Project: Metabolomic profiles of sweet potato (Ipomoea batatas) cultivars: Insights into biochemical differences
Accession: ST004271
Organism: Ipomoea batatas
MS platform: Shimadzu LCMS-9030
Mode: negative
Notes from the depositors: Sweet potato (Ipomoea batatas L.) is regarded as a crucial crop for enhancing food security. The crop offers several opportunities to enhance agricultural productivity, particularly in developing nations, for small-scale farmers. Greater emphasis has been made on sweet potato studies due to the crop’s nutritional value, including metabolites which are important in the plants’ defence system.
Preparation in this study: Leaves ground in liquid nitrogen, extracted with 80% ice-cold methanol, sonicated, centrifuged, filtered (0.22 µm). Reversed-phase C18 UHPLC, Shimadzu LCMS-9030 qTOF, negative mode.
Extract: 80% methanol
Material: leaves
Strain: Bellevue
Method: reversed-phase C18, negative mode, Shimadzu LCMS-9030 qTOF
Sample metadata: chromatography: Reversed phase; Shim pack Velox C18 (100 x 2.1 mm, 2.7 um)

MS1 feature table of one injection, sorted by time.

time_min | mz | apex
4.07 | 515.8975 | 9.9e2
4.07 | 623.1427 | 3.8e3
4.07 | 709.1782 | 2.9e3
4.07 | 661.1591 | 1.8e3
4.07 | 383.1356 | 1.3e3
4.07 | 515.6686 | 9.4e2
4.07 | 566.2330 | 9.2e2
4.08 | 469.2213 | 3.2e3
4.08 | 429.1740 | 3.0e3
4.08 | 515.3634 | 1.8e3
4.08 | 457.1149 | 1.7e3
4.08 | 287.0963 | 1.6e3
4.08 | 697.2163 | 1.0e3
4.08 | 516.3343 | 9.6e2
4.08 | 539.2257 | 9.3e2
4.08 | 615.1083 | 9.3e2
4.08 | 353.0117 | 1.3e3
4.08 | 437.1453 | 1.2e3
4.08 | 949.2398 | 9.0e2
4.09 | 591.2645 | 1.9e3
4.09 | 663.1942 | 1.6e3
4.09 | 435.1304 | 1.5e3
4.09 | 520.1926 | 1.4e3
4.09 | 589.2503 | 1.4e3
4.09 | 701.2464 | 1.4e3
4.09 | 705.1490 | 1.3e3
4.09 | 595.1468 | 1.2e3
4.09 | 555.2093 | 1.1e3
4.09 | 521.2018 | 1.1e3
4.09 | 515.9533 | 1.1e3
4.09 | 681.3155 | 9.5e2
4.09 | 635.2356 | 1.4e3
4.09 | 541.0999 | 1.0e3
4.09 | 845.3833 | 2.4e3
4.09 | 417.2135 | 2.3e3
4.09 | 624.1456 | 1.8e3
4.09 | 945.2501 | 1.2e3
4.09 | 845.2517 | 1.1e3
4.09 | 493.1071 | 1.1e3
4.09 | 581.2197 | 1.0e3
4.10 | 519.1887 | 3.6e3
4.10 | 593.2804 | 1.9e3
4.10 | 516.2391 | 1.6e3
4.10 | 395.1104 | 1.1e3
4.10 | 637.2510 | 1.0e3
4.10 | 451.0894 | 2.3e3
4.10 | 515.2314 | 1.7e3
4.10 | 565.1949 | 9.1e2
4.10 | 249.0619 | 3.3e3
4.10 | 824.2736 | 2.1e3
4.10 | 509.1075 | 1.3e3
4.10 | 545.2617 | 1.1e3
4.11 | 933.1201 | 1.2e3
4.11 | 819.2568 | 1.2e3
4.11 | 395.1274 | 3.1e3
4.11 | 967.2759 | 9.3e2
4.12 | 291.1098 | 2.7e3
4.12 | 580.2124 | 2.4e3
4.12 | 829.1287 | 1.6e3
4.12 | 367.1408 | 1.4e3
4.12 | 965.2680 | 1.2e3
4.12 | 869.3327 | 1.1e3
4.12 | 943.2920 | 1.0e3
4.12 | 765.2126 | 1.0e3
4.12 | 395.1006 | 9.2e2
4.12 | 269.0887 | 3.0e3
4.12 | 621.3098 | 1.5e3
4.12 | 395.5378 | 9.1e2
4.13 | 555.1489 | 1.2e3
4.13 | 300.0282 | 1.2e3
4.13 | 516.2295 | 1.1e3
4.13 | 915.2051 | 9.3e2
4.13 | 967.2682 | 9.2e2
4.13 | 925.1530 | 3.8e3
4.13 | 941.1841 | 2.8e3
4.13 | 659.1667 | 1.4e3
4.13 | 535.1842 | 1.2e3
4.13 | 808.2495 | 1.1e3
4.13 | 643.2091 | 8.9e2
4.13 | 398.0102 | 3.0e3
4.13 | 949.1510 | 2.2e3
4.13 | 177.0558 | 1.1e3
4.13 | 395.2498 | 1.0e3
4.14 | 603.1771 | 2.0e3
4.14 | 629.1264 | 2.0e3
4.14 | 894.1877 | 2.0e3
4.14 | 915.2630 | 1.8e3
4.14 | 975.2260 | 1.4e3
4.14 | 395.6897 | 1.4e3
4.14 | 396.3357 | 1.3e3
4.14 | 499.1752 | 1.3e3
4.14 | 395.6061 | 1.2e3
4.14 | 547.2771 | 1.2e3
4.14 | 788.2903 | 1.1e3
4.14 | 395.3225 | 1.0e3
4.14 | 329.0674 | 1.2e3
4.14 | 500.2109 | 1.2e3
4.14 | 765.2654 | 1.1e3
4.14 | 915.1609 | 9.9e2
4.14 | 396.3857 | 9.4e2
